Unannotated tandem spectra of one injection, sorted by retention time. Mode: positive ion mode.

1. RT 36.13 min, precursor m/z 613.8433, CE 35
595.539|999 561.765|869 242.144|787

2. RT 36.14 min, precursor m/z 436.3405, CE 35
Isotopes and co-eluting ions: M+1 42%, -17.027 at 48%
391.125|999 394.915|91 241.976|70 418.968|62 409.194|41 357.057|41

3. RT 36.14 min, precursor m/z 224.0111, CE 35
182.966|999 207.183|566

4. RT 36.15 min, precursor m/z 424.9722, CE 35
380.913|999 369.268|941 384.004|880 242.143|842 362.164|555 327.348|483 356.808|370 255.313|251 252.314|175 396.885|174

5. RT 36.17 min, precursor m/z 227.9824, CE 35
186.912|999

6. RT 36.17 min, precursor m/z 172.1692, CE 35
130.944|999 153.864|562 155.048|512 112.909|218

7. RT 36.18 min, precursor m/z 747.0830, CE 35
579.584|999 535.559|645

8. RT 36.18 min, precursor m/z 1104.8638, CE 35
1066.758|999 1094.653|325

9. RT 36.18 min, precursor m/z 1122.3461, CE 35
990.060|999 890.041|810 991.093|372 651.899|187 878.152|150 767.315|132 779.272|123 890.991|112 678.489|97 566.132|95

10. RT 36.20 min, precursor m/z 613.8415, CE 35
536.080|999 373.047|451 522.910|291 573.057|289 570.806|238 550.141|167

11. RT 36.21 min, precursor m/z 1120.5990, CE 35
529.716|999 990.269|920

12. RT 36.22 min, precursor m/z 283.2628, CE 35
242.084|999 165.010|378 177.096|331 109.076|282 221.052|275 210.874|221 96.963|195

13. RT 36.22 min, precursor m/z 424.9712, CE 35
401.658|999 407.380|568 239.275|470 313.381|298 379.153|224 398.017|164 318.944|89

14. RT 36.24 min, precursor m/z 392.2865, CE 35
279.913|999 166.898|858 148.949|752 278.911|726 150.073|696 167.875|446 260.269|137 271.067|119 201.114|97 307.095|77

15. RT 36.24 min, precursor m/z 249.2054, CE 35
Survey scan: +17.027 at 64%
172.929|999 231.245|115 190.886|72 215.995|64 193.084|59 174.892|59 116.995|46

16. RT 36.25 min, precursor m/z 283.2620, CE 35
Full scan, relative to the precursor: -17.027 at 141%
265.203|999 247.284|432 241.226|254 241.940|179 164.996|143 149.064|95 177.054|92 266.235|84 135.109|77 95.018|40

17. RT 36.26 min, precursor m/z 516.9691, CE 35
389.246|999 499.533|890

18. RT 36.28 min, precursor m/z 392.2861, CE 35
148.947|999 166.814|988 278.973|839 279.966|621 346.231|295 333.033|260 282.197|249 149.936|227 168.119|125

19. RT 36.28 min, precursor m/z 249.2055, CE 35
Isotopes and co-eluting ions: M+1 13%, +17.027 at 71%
172.959|999 114.856|248 231.028|238 202.772|96 208.134|71 132.924|54 192.922|44

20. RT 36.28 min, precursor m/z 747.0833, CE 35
360.211|999 694.451|764 727.512|676 702.977|241

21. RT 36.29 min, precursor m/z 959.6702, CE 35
655.601|999 939.409|701

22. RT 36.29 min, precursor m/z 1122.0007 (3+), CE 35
1979.621|999 1985.317|723 1892.600|663 1939.752|579 1993.450|529 1998.791|455 1978.419|438 1980.238|417 1968.518|406 1994.501|365

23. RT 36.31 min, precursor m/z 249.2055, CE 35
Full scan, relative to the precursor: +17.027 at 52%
172.883|999 230.957|251 114.898|231 116.943|189 202.999|125 174.924|111

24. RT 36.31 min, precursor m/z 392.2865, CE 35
148.848|999 149.986|445 166.853|350 278.976|304 280.027|293 261.072|236 373.770|171 168.074|147 375.054|135 351.088|117

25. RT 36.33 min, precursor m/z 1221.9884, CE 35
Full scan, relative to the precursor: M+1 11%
1089.996|999 990.102|508 1221.975|456 878.058|276 978.124|238 991.225|196 778.070|161 1091.192|136 979.228|124 870.244|121

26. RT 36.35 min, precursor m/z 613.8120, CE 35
596.086|999 568.007|832 567.295|823 534.325|663

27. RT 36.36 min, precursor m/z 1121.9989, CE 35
990.122|999 890.193|452 878.299|447 777.856|147 790.050|132 891.125|89 991.108|87 766.095|76 879.291|76 801.278|75

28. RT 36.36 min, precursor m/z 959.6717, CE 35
713.356|999 949.644|652 896.512|604 617.626|209

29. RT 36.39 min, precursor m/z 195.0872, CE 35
138.046|999 153.809|142 132.975|103 150.906|95 122.121|53 176.813|43

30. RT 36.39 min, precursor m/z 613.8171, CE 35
560.812|999 442.890|956 579.049|858 595.172|742 229.977|424 599.400|390 355.917|338 289.134|263

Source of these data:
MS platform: LTQ-FT (Thermo Fisher Scientific)
Sample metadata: blank injection
Project: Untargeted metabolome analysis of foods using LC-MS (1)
